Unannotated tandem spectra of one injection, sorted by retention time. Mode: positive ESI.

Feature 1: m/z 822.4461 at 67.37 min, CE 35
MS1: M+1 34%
mass/charge = 445.2247,463.4140,570.7332,589.2983,607.3787,750.5565,751.3351,766.9888,769.2062,790.4462,804.2510
RA = 9,52,4,6,100,8,16,4,6,6,7

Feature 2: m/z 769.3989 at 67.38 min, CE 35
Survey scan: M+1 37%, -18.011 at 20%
mass/charge = 270.9352,383.3514,401.0277,413.4822,417.1276,438.4160,447.1688,465.2989,467.5673,511.4587,515.0409,523.4656,528.9559,567.3644,589.5538,607.3862,679.4941,703.6941,723.1526,733.3497,739.5250,751.2970
RA = 11,14,6,7,13,11,7,18,6,6,8,12,7,11,16,22,11,8,9,16,11,100

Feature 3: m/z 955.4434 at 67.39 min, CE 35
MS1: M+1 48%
mass/charge = 672.3957,706.4394,777.4498,793.3281,794.5062,795.4220,921.3696,939.4043
RA = 7,9,9,9,35,100,7,6

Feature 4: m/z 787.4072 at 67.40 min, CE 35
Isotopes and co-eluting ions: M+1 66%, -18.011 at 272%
mass/charge = 271.1459,272.2124,287.1199,358.4273,391.0143,471.7827,490.8209,587.6595,592.9882,611.0884,625.2537,653.3654,655.2170,657.3066,689.5808,709.6443,729.3603,729.9657,733.5999,743.9911,751.3682,754.9147
RA = 60,13,100,10,15,9,13,22,30,14,10,31,44,12,9,16,26,10,8,11,13,15

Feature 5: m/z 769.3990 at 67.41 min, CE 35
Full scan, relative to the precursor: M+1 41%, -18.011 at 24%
mass/charge = 253.0409,327.2890,413.3866,445.3496,463.3596,473.3990,483.4172,557.2308,583.4576,589.4058,598.4280,607.2767,636.9615,665.2980,677.4472,707.4169,715.3571,725.0822,733.5676,734.5626,739.6873,751.3282
RA = 10,5,11,12,40,6,8,11,7,15,11,45,12,9,6,8,15,11,13,8,6,100

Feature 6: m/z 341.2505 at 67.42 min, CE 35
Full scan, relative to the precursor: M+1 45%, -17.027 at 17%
mass/charge = 323.2135
RA = 100

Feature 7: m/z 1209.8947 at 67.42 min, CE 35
mass/charge = 410.3719,424.3687,433.0518,717.5524,736.7194,844.2252,849.2280,883.5785,885.6664,902.4958,916.2494,1029.2262,1046.1952,1047.4219,1191.6134
RA = 27,34,49,40,33,16,62,72,25,100,26,43,27,71,24

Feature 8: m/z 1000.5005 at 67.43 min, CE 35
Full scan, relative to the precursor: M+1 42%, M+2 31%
mass/charge = 513.3920,709.2497,820.3685,838.3322,871.2170,982.4277
RA = 5,60,19,100,40,15

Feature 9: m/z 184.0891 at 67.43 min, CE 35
mass/charge = 86.0703,106.0278,129.9193,137.9407,140.0303,142.9582,148.0948,156.0421,166.0583
RA = 6,6,9,12,4,12,46,15,100

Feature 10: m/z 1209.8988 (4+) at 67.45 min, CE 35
mass/charge = 1047.1902,1067.9579,1139.4100,1167.8901,1261.2927,1349.3995,1393.2881,1427.1536,1470.0487,1475.9432,1476.8652,1478.2678,1667.2101
RA = 5,7,5,7,34,8,16,9,10,100,12,8,4

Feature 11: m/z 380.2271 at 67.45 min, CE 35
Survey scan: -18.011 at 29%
mass/charge = 179.1338,198.0927,210.1376,265.3159,266.1903,269.8355,279.9982,298.0374,299.7124,311.1320,320.2897,322.2794,334.3454,337.1408,338.8642,347.1873,353.3669,362.2400,363.2101,365.2250
RA = 5,5,4,9,8,4,11,6,10,4,20,12,21,8,27,5,8,100,27,6

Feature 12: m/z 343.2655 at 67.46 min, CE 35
mass/charge = 307.2024,325.2000
RA = 5,100

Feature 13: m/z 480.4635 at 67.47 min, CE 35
mass/charge = 144.9730,191.9551,255.0529,264.2763,309.8042,313.1377,325.1871,350.1390,352.2184,372.0698,375.9870,390.3131,416.6577,418.9398,423.2947,435.2230,436.3767,444.3730,462.1644,463.2261,464.0072,472.0595
RA = 11,13,10,10,11,14,13,11,12,13,16,10,10,11,38,13,31,24,100,79,21,21

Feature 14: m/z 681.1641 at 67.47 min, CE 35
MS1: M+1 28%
mass/charge = 286.0450,301.1101,549.0212
RA = 10,100,45

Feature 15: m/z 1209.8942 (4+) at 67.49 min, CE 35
mass/charge = 685.3442,691.6741,849.1681,858.0431,866.2029,918.4174,1027.8546,1046.0393,1046.9269,1050.9604,1054.3999,1191.5605,1255.6306,1261.1643,1263.6569,1475.4937,1476.1010,1531.8284,1763.3904,1785.8468,1882.9407,1956.8212
RA = 43,20,27,20,24,15,40,28,100,51,91,28,67,83,25,66,33,29,32,32,15,23

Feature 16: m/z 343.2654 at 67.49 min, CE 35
mass/charge = 325.2390
RA = 100

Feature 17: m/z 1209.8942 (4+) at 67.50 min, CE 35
mass/charge = 812.3965,856.2878,871.5170,884.5262,949.9653,1047.2535,1172.2732,1257.2126,1355.6388,1393.4260,1427.2588,1452.4238,1464.3033,1469.7487,1470.3811,1475.9706,1477.1316,1990.0773
RA = 8,8,5,5,7,8,7,6,26,41,11,5,13,6,5,100,6,7

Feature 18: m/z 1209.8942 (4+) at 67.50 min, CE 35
mass/charge = 824.6038,899.8889,1047.2867,1054.9197,1055.6472,1103.2744,1107.2063,1168.4009,1191.1277,1249.8020,1255.7255,1261.7166,1331.9832,1333.1584,1356.1903,1393.5707,1427.2272,1428.3495,1451.8429,1464.1835,1470.5050,1476.1090
RA = 8,5,9,8,5,5,14,24,5,8,5,36,14,14,8,68,35,5,6,6,40,100

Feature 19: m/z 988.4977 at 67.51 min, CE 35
mass/charge = 679.4813,697.3967,751.5013,808.3400,826.3062,841.3660,859.2778,970.3337
RA = 52,11,5,9,100,9,8,5

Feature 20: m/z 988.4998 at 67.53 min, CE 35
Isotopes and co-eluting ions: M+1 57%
mass/charge = 661.5364,679.5189,697.3726,808.4501,826.2844,841.3710,859.3734,970.3730
RA = 4,45,8,12,100,5,7,5

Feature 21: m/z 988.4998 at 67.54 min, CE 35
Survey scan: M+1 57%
mass/charge = 662.4562,679.5984,680.4506,698.3051,809.4624,826.3580,827.4517,842.0712,860.2339,971.3694
RA = 5,19,41,13,13,13,100,6,11,9

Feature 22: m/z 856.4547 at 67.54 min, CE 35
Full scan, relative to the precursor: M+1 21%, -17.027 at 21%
mass/charge = 480.8004,571.4557,605.4721,676.4058,693.3132,694.3152,717.5157,736.0350,767.3362,802.3681,821.2646,840.7615
RA = 4,9,20,16,17,100,6,6,7,21,7,9

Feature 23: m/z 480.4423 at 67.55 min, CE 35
mass/charge = 184.0876,234.0901,269.2693,279.2320,288.0957,312.9260,359.0435,362.0649,364.2224,391.1656,396.4547,399.0890,420.0114,423.1631,434.2074,435.1633,436.4177,445.1058,448.7536,452.4060,462.2660,463.1729
RA = 14,16,16,10,11,8,9,15,12,11,10,10,14,30,13,26,11,10,11,9,100,31

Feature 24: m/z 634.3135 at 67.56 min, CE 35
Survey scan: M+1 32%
mass/charge = 209.0501,274.1890,303.2272,313.0609,359.2397,385.2111,402.1683,488.2429,505.2292,559.3479
RA = 8,4,5,8,76,7,16,8,100,12

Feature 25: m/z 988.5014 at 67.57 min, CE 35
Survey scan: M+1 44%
mass/charge = 679.4183,680.4702,697.3334,698.3126,809.5076,826.6118,827.3936,842.4791,860.2632,971.3781
RA = 13,51,4,11,12,29,100,11,13,7

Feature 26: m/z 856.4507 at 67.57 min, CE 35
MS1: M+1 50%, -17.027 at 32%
mass/charge = 306.8688,313.1847,333.1123,353.1108,448.2859,487.9351,605.4783,608.4644,651.4621,654.1934,676.4623,693.1712,694.4141,717.2020,722.0497,769.9610,810.0482,811.8622,820.2440,821.3102,831.9521,837.9999
RA = 7,9,5,19,9,5,24,7,5,5,32,20,100,7,8,8,11,10,27,6,28,17

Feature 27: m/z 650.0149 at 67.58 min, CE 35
mass/charge = 255.0797,271.1358,283.1801,316.2655,335.0774,374.2576,408.3864,440.1351,448.1279,461.3489,467.2933,475.3348,478.3777,488.4786,500.3152,502.3323,519.7173,527.3365,535.2402,568.7737,631.2650,632.3636
RA = 17,47,12,18,10,17,13,10,11,14,35,12,20,9,10,17,11,15,16,27,100,47

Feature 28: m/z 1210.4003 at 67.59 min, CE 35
mass/charge = 410.9001,448.7877,658.4545,737.4218,760.5482,775.5244,808.5035,867.2653,883.4182,885.1111,886.5967,1047.5215,1054.0338,1055.2858,1057.6287,1066.2330,1081.8724,1099.0693,1125.5161,1154.0896,1184.7781,1191.7080
RA = 46,28,30,27,23,20,19,40,19,97,52,54,34,100,22,44,25,68,76,51,53,81

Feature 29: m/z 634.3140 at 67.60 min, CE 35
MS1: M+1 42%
mass/charge = 209.0332,274.1299,313.1624,359.1245,385.3219,402.3162,488.3245,505.2710,559.4375,616.4673
RA = 18,4,5,76,8,19,17,100,9,4

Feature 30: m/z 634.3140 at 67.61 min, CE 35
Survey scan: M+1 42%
mass/charge = 209.0186,210.0909,359.2373,360.3657,386.2568,402.2363,403.2262,414.2156,489.3602,505.0892,506.2563,560.2739,617.4462
RA = 10,6,31,55,8,7,15,6,9,19,100,10,6

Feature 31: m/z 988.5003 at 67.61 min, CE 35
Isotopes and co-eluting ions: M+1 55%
mass/charge = 679.4158,680.6235,681.5292,698.3918,699.3818,810.4187,826.3071,827.5515,828.4882,843.1791,861.3430,972.2463
RA = 10,22,39,4,7,10,8,33,100,10,6,10

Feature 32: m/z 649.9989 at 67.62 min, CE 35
mass/charge = 271.1068,308.3757,389.2645,404.4470,417.2325,429.2816,433.5128,453.1638,460.5384,487.7258,502.7397,517.1542,520.3890,531.0727,533.7101,536.5660,579.5095,613.9743,617.5926,630.8519,631.5040,632.3141
RA = 100,23,14,26,18,15,25,14,26,59,21,35,25,33,68,17,14,14,20,20,55,53

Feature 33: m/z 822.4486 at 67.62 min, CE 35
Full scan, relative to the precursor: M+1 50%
mass/charge = 302.1157,377.3150,401.4087,463.3956,477.5068,520.4760,572.5385,587.3563,596.7559,598.4329,603.3656,606.3940,607.4341,608.3652,647.3496,651.6880,661.4720,681.1567,689.1785,779.1681,791.2114,805.7984
RA = 22,32,15,32,12,16,25,19,26,18,38,15,93,100,33,52,30,14,15,32,22,14

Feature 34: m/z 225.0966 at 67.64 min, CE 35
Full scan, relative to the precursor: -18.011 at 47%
mass/charge = 104.9829,146.9504,165.0440,168.9859,179.0492,183.0675,183.9415,189.0284,197.0949,207.0164,208.0856,209.0254
RA = 8,11,12,5,18,10,25,15,9,100,9,26

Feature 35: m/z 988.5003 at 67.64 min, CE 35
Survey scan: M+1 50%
mass/charge = 679.4161,680.4149,681.4741,698.1978,699.2504,810.3479,826.3944,827.7076,828.4144,843.3065,861.4785,972.3762
RA = 11,21,50,7,9,15,9,50,100,12,8,8

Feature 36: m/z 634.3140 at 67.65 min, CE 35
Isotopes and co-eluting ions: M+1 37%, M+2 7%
mass/charge = 208.9900,210.1556,275.1448,292.2166,313.0993,359.1622,360.2971,386.2885,402.2429,403.3533,464.7151,488.2607,489.2791,505.2724,506.2117,560.3339,617.2906
RA = 12,5,4,5,5,42,78,9,10,17,5,5,9,23,100,13,6

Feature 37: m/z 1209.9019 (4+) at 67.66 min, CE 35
mass/charge = 886.5094,1038.9805,1048.1581,1103.3066,1163.5457,1164.6735,1169.1187,1172.4089,1255.3615,1261.7880,1306.6472,1348.9396,1350.7089,1356.2094,1367.1158,1394.3217,1427.5345,1458.7130,1464.8054,1470.7616,1476.7690,1771.2418
RA = 11,8,11,12,15,20,7,7,14,23,10,7,8,39,7,10,27,12,19,25,100,12

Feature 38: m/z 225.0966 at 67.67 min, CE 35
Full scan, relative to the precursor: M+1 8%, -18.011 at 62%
mass/charge = 104.8797,123.1622,136.9732,143.0797,146.8904,161.1235,165.0562,179.0829,182.8489,183.9702,189.0440,197.0289,207.0022,208.1111,209.1006,211.0004
RA = 12,5,7,5,11,5,12,14,14,37,22,15,100,18,49,5

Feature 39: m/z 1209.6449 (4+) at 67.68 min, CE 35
mass/charge = 558.2965,633.8251,719.8370,866.2335,869.5380,881.7642,885.5096,901.4014,1011.3547,1029.7688,1036.4769,1047.0454,1056.8599,1099.3597,1109.5403,1122.5764,1131.1499,1191.3627,1306.5093,1323.6694,1469.7665,1475.6892
RA = 15,11,16,13,21,30,29,25,21,15,27,16,41,20,13,39,28,15,12,26,100,48

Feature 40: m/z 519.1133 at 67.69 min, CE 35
mass/charge = 271.0269,433.0823
RA = 100,28

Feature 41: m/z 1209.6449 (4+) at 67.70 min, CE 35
mass/charge = 772.0367,781.5466,1036.7473,1048.0112,1051.0220,1078.4092,1082.2878,1138.3694,1255.7871,1261.7657,1325.4156,1356.5900,1393.7631,1414.7720,1427.6289,1464.6886,1470.9073,1476.5231,1492.7621,1549.3832,1561.9146,1957.0544
RA = 13,8,8,8,15,16,8,9,8,95,10,8,48,19,18,15,10,100,14,10,11,13

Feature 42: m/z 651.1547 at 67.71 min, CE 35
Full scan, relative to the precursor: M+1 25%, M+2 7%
mass/charge = 271.0273,433.1149,475.2301,519.1150,565.0790
RA = 100,5,4,64,5

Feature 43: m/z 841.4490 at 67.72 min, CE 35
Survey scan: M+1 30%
mass/charge = 558.4026,590.3929,661.3135,679.3912,787.4741,805.3679
RA = 8,25,6,100,8,6

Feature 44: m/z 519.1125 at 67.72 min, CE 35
mass/charge = 271.0566,433.1452,475.1835
RA = 100,20,5

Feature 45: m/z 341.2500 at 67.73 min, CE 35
mass/charge = 323.2855
RA = 100

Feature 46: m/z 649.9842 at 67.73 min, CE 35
mass/charge = 207.1357,252.0980,255.2285,271.0658,272.0453,275.2795,309.3448,313.3042,416.3005,469.3092,476.7573,487.4331,488.3563,501.1797,528.5037,563.1237,575.5741,591.3422,605.4018,616.3118,631.5200,632.2846
RA = 10,22,9,58,10,14,16,22,16,12,19,11,22,37,20,14,10,14,13,9,100,18

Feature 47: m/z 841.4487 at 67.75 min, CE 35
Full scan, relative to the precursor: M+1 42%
mass/charge = 558.3950,590.4566,661.4212,679.2823,752.3382,787.4971,805.4235
RA = 8,27,8,100,5,8,5

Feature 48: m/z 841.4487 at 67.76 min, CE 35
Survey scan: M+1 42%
mass/charge = 559.3996,590.4847,591.4955,662.3071,679.5336,680.4406,704.4520,753.5528,788.4084
RA = 7,10,23,7,33,100,6,5,7

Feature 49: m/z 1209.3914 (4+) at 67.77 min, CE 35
mass/charge = 645.1533,729.5107,758.8015,814.4034,844.8885,847.2581,885.5461,938.8750,960.6370,1047.3267,1085.3865,1134.3628,1147.0903,1191.7581,1238.0668,1300.0250,1422.6356,1425.6228,1475.7025,1665.8585,1702.1741,1791.7904
RA = 24,34,24,31,40,34,88,28,29,100,34,24,34,47,26,41,70,38,33,35,52,74

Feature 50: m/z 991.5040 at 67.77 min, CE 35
mass/charge = 663.9092,679.5131,680.6761,681.5591,682.4676,698.5612,699.3441,700.3560,811.4301,827.3197,828.3947,829.4373,844.1475,862.2673
RA = 6,9,16,16,35,6,6,9,8,14,38,100,11,13

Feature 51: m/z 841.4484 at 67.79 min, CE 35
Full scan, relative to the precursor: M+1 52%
mass/charge = 559.3745,590.3099,591.4451,662.4157,679.4315,680.3892,704.5014,753.3668,788.4987,806.3978,824.5673
RA = 8,5,26,8,26,100,5,5,9,7,4

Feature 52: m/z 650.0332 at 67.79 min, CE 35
mass/charge = 345.2677,373.2545,413.6873,426.9149,445.3194,459.5101,461.1189,466.2169,500.5207,502.3234,558.3138,562.1074,564.2634,568.2601,575.1339,603.3841,605.1315,614.0507,616.2037,626.9687,631.5291,632.5007
RA = 15,11,9,11,10,20,10,20,9,11,9,15,12,16,13,12,30,15,10,12,100,30

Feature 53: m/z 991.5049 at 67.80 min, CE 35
mass/charge = 663.4589,680.4622,681.4028,682.3965,698.2620,699.1534,700.3747,754.4046,811.4135,827.5173,828.5898,829.3667,844.4429,862.6118,916.5039,973.3528
RA = 4,12,18,59,5,6,14,4,9,13,52,100,6,5,4,8

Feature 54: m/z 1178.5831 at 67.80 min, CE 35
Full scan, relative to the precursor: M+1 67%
mass/charge = 707.5043,725.4392,854.3330,869.3048,887.4939,1016.2759
RA = 24,8,62,4,6,100

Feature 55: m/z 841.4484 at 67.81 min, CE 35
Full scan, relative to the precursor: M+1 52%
mass/charge = 560.4441,590.3503,591.3196,592.4308,663.4175,679.3060,680.4965,681.3450,754.3637,789.4734,807.4541,825.6208
RA = 6,4,8,20,10,7,23,100,5,6,7,4

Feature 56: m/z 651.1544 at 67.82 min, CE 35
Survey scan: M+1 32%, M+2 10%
mass/charge = 271.1309,272.0794,434.1328,519.0524,520.0738,566.1129,634.3759
RA = 98,77,7,21,100,8,6

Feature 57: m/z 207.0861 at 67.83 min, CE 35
mass/charge = 89.0429,129.0084,132.9682,144.9692,146.8736,149.0027,150.9797,176.9439,178.9835,188.9805
RA = 6,10,13,11,12,20,32,100,8,66

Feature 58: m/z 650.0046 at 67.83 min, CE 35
mass/charge = 271.1003,278.9939,374.1461,422.1378,475.2643,477.5467,484.3943,493.6540,501.3776,503.2853,512.9266,550.4050,552.9980,568.8178,578.2413,589.1172,598.4180,603.2649,622.2513,630.9500,631.7618,632.5912
RA = 74,12,18,15,16,19,11,14,22,16,15,19,14,23,15,18,13,18,13,42,100,21

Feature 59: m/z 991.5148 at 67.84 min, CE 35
mass/charge = 664.5367,679.5347,680.3978,681.4057,682.3950,699.4562,700.5992,793.7451,809.3833,810.2576,811.2665,827.2441,828.4392,829.3280,844.3571,861.9066,862.5947,973.2166
RA = 6,5,13,27,45,6,9,4,4,4,15,11,46,100,18,4,6,11

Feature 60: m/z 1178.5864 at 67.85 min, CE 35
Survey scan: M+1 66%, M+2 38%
mass/charge = 707.5383,725.3978,836.4913,854.3634,869.4073,887.3778,1016.3878
RA = 24,8,6,70,8,6,100

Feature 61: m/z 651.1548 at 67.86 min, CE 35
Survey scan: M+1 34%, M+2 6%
mass/charge = 271.0482,272.1464,434.1332,519.2234,520.2174,566.0599
RA = 99,89,9,39,100,8

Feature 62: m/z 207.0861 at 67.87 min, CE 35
mass/charge = 88.9469,128.8822,132.9300,145.0620,146.9812,148.9382,151.0656,176.9473,179.1076,189.0098
RA = 4,10,11,9,7,18,22,100,5,61

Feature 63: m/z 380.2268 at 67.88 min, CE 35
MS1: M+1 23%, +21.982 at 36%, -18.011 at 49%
mass/charge = 147.0893,151.1674,167.0329,169.1029,236.0813,261.9515,295.0872,304.2050,328.6707,335.3064,336.0477,338.9743,348.2076,362.2783,363.1342,370.9255
RA = 8,4,5,4,4,10,10,7,7,5,13,6,6,100,17,5

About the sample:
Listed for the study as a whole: Petroselinum crispum, blank sample
Mass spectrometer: LTQ-FT (Thermo Fisher Scientific)
Sample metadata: tissue: shoot; treatment: greenhouse grown; organism: Petroselinum crispum; cultivar: Paramount
Study: LC-MS analysis of parsley
